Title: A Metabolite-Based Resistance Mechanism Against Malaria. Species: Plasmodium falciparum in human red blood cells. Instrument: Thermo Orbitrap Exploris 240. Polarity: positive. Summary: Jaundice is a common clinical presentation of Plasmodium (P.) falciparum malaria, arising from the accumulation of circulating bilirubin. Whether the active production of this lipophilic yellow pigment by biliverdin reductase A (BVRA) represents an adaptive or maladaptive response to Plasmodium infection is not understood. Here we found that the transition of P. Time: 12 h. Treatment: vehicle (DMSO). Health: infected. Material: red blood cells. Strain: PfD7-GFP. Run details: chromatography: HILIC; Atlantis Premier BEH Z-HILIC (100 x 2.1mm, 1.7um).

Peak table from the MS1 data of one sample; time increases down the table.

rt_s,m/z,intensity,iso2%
58,184.1440,1.5e5,-
58,841.0549,9.3e4,-
58,721.1437,8.8e4,-
58,140.9954,8.3e4,-
58,139.9876,8.0e4,-
58,151.0349,8.0e4,-
58,494.8106,7.9e4,-
58,261.1111,7.4e4,-
58,223.9879,5.8e4,-
59,890.7640,3.0e5,-
59,97.0758,1.6e5,-
59,757.1007,1.5e5,-
60,118.0860,2.4e5,-
61,90.0911,1.0e5,-
62,173.0781,1.5e5,-
63,284.1870,1.1e5,-
65,74.0599,1.1e5,-
67,151.0962,2.2e5,-
68,189.0520,5.8e4,-
69,175.0863,4.1e5,-
70,168.0652,2.0e5,-
70,168.1227,8.2e4,-
72,139.1227,1.3e5,-
72,115.1227,1.3e5,-
72,196.1540,8.5e4,-
73,97.0394,2.8e5,-
73,113.1071,2.1e5,-
74,375.3211,2.1e5,-
74,98.0962,1.7e5,-
74,287.1538,6.0e4,-
75,104.1068,6.2e4,-
76,61.0105,1.3e5,-
77,97.0394,4.0e5,-
77,168.0652,2.8e5,-
77,315.1334,5.7e4,-
79,80.0203,4.0e5,-
79,334.3372,1.0e5,-
79,540.4462,5.9e4,-
80,75.0996,1.8e5,-
80,228.2682,8.1e4,-
80,708.5100,3.5e5,16
80,476.3057,8.5e4,-
80,343.3313,7.6e4,-
80,310.2218,6.5e4,-
81,388.2534,2.0e5,-
81,144.9819,1.7e5,-
81,253.2634,1.1e5,-
81,146.9801,8.0e4,-
81,520.3313,7.7e4,-
82,88.0755,2.2e5,-
82,198.0757,1.7e5,-
82,360.3618,9.3e4,-
82,352.2323,8.5e4,-
83,300.2011,5.0e5,-
83,400.3414,3.3e5,-
83,654.1311,3.2e5,-
83,170.1173,3.0e5,-
83,426.3570,2.7e5,-
83,361.1387,2.6e5,-
83,344.2273,2.5e5,-
83,212.0913,2.1e5,-
83,287.0803,1.9e5,-
83,428.3725,1.8e5,-
83,283.1746,1.5e5,-
83,328.2323,1.3e5,-
83,393.1649,1.1e5,-
83,364.3415,8.7e4,-
83,388.3162,6.2e4,-
84,619.1621,2.7e5,-
84,167.1540,1.8e5,-
84,432.2794,1.3e5,-
84,261.1304,1.2e5,-
84,496.4198,9.6e4,-
84,214.2526,7.3e4,-
85,256.1751,5.5e5,-
85,284.2062,5.0e5,-
85,680.4784,1.4e5,-
85,277.1043,1.0e5,-
85,664.1599,7.9e4,-
85,79.0248,6.9e4,-
85,182.1900,6.6e4,-
86,77.1326,3.3e5,-
86,233.0781,1.3e5,-
86,217.1043,1.2e5,-
86,408.3676,1.0e5,-
86,89.0595,8.2e4,-
86,85.0758,8.1e4,-
86,284.1870,7.6e4,-
86,133.0857,6.8e4,-
86,600.4666,6.0e4,-
86,439.3815,5.6e4,-
87,212.1489,2.7e5,-
87,482.4044,1.5e5,-
87,244.1903,6.3e4,-
88,570.4564,1.0e5,-
89,661.2336,2.4e5,-
89,116.0704,1.2e5,-
89,298.2735,7.6e4,-
89,652.1480,7.3e4,-
89,144.0652,7.2e4,-
90,68.4630,1.4e5,-
90,84.0805,1.2e5,-
90,420.3312,1.1e5,-
90,384.2949,8.8e4,-
90,298.1854,6.4e4,-
91,77.2441,5.5e5,-
91,68.2427,5.2e5,-
91,669.1782,5.2e5,32
91,68.6873,5.0e5,-
91,675.2116,3.2e5,-
91,655.2069,2.7e5,-
91,803.2961,1.9e5,-
91,188.1277,1.7e5,-
91,674.2168,1.2e5,-
91,468.3886,1.2e5,-
91,350.3258,1.2e5,-
91,380.3365,1.2e5,-
91,526.4305,1.1e5,-
91,705.2420,8.8e4,-
91,223.9433,8.0e4,-
92,617.2045,5.4e5,-
92,154.0452,4.1e5,-
92,632.1696,3.8e5,-
92,186.2213,3.5e5,-
92,438.3781,1.7e5,-
92,631.1613,1.6e5,-
92,154.0430,1.5e5,-
92,682.1677,1.5e5,-
92,154.2958,1.5e5,-
92,73.0229,1.4e5,-
92,698.1421,1.3e5,-
92,452.3209,7.3e4,-
92,338.2530,6.0e4,-
92,173.5471,5.9e4,-
92,151.0962,5.6e5,-
92,76.0391,4.5e5,-
92,228.1954,2.7e5,-
92,301.9570,1.9e5,-
92,173.5486,1.5e5,-
92,336.3103,1.4e5,-
92,394.3522,1.3e5,-
92,661.2163,1.3e5,-
92,707.2211,1.2e5,-
93,529.3987,3.1e5,-
93,120.0475,3.0e5,-
93,424.3625,1.2e5,-
93,260.1852,1.0e5,-
93,69.0446,5.9e4,-
94,128.1431,1.3e5,-
95,686.1684,1.9e5,-
95,512.4147,1.0e5,-
95,408.3678,9.8e4,-
96,706.2185,2.9e5,-
96,184.1693,1.5e5,-
96,720.2337,1.2e5,-
97,83.0602,3.2e5,-
97,660.2124,1.9e5,-
97,146.1173,1.2e5,-
97,853.2751,1.1e5,-
97,540.4466,6.8e4,-
98,146.1537,2.2e5,-
99,217.1543,1.6e5,-
99,122.0962,1.1e5,-
99,154.2958,6.0e4,-
100,195.1224,3.3e5,-
100,139.0500,2.5e5,-
100,223.1073,1.8e5,-
100,302.2070,9.4e4,-
100,334.2219,8.6e4,-
101,76.0391,2.8e5,-
101,188.1642,6.3e4,-
102,163.0421,5.0e5,-
102,194.1172,1.7e5,-
102,321.0622,8.0e4,-
102,344.1380,7.1e4,-
102,343.1177,6.8e4,-
102,807.2358,6.5e4,-
103,835.2856,3.1e5,16
103,337.0363,7.1e4,-
104,102.1275,2.5e5,-
104,556.4414,6.6e4,-
105,61.0476,1.7e5,-
105,805.2752,6.1e4,-
106,570.4563,7.9e4,-
106,88.1119,7.5e4,-
107,68.2427,1.8e5,-
107,203.1386,1.8e5,-
107,466.3158,8.3e4,-
107,63.9975,7.5e4,-
108,212.0721,1.6e5,-
108,616.2369,1.3e5,-
108,68.3542,5.9e4,-
109,168.0604,8.8e4,-
109,118.1224,7.4e4,-
109,144.0653,5.8e4,-
110,171.1489,3.1e5,-
110,781.2383,1.1e5,-
110,358.2066,5.9e4,-
110,200.0914,5.8e4,-
111,68.6873,1.7e5,-
